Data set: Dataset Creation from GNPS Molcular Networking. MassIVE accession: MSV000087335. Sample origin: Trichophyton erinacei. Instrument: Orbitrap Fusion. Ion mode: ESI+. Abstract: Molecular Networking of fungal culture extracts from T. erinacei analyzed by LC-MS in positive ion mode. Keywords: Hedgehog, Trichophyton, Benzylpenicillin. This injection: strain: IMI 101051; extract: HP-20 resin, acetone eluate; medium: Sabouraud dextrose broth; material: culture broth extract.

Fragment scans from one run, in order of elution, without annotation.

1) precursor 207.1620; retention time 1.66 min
peak	mz	relative abundance
1	189.997	20
2	189.177	8
3	180.144	58
4	179.018	100
5	176.032	8
6	165.014	43
7	164.049	49
8	148.065	16
9	130.921	8
10	124.947	23

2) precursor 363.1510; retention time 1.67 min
peak	mz	relative abundance
1	346.151	37
2	345.175	100
3	344.207	29
4	327.182	7
5	314.075	6
6	297.157	44
7	292.177	6
8	238.038	8
9	219.192	9
10	195.153	12

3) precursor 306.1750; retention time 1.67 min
peak	mz	relative abundance
1	290.132	2
2	289.134	29
3	262.112	3
4	261.198	18
5	196.112	14
6	195.077	100
7	194.165	3
8	193.165	6
9	167.085	6
10	164.112	3

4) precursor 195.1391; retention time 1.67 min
peak	mz	relative abundance
1	168.059	12
2	167.166	100
3	166.099	7
4	152.978	2
5	125.999	3
6	125.074	16
7	98.048	12

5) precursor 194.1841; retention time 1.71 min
peak	mz	relative abundance
1	177.082	5
2	176.146	4
3	167.109	65
4	166.144	100
5	149.088	3
6	125.071	17
7	98.077	10
8	97.109	18
9	70.054	14

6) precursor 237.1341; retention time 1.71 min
peak	mz	relative abundance
1	220.105	8
2	218.013	3
3	210.167	4
4	209.195	34
5	195.131	21
6	194.159	100
7	188.057	6
8	166.185	4
9	140.097	5
10	112.096	8

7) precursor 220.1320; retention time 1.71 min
peak	mz	relative abundance
1	178.189	8
2	177.137	100
3	176.074	3
4	175.172	3
5	162.974	3
6	152.151	3
7	151.156	22
8	150.048	2
9	149.115	25
10	136.070	2

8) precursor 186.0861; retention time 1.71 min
peak	mz	relative abundance
1	169.012	3
2	167.964	100
3	158.998	3
4	157.844	6
5	144.084	26
6	143.104	3
7	141.084	3
8	140.122	10
9	138.052	35
10	114.012	3

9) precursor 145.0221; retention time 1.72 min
peak	mz	relative abundance
1	127.012	100
2	126.060	3
3	116.127	6
4	97.048	14
5	84.906	60

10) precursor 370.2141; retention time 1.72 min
peak	mz	relative abundance
1	353.189	9
2	352.187	51
3	351.236	5
4	335.131	10
5	334.190	50
6	316.177	5
7	305.122	21
8	304.168	100
9	226.128	9
10	207.115	8

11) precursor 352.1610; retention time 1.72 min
peak	mz	relative abundance
1	335.099	10
2	334.212	100
3	322.274	4
4	316.145	23
5	304.186	87
6	254.259	5
7	237.107	5
8	207.126	58
9	179.104	9
10	110.091	4

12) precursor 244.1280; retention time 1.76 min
peak	mz	relative abundance
1	226.097	5
2	216.153	6
3	198.124	100
4	197.077	5
5	196.140	83
6	180.116	5
7	168.113	11
8	150.099	15
9	143.101	16
10	97.052	24
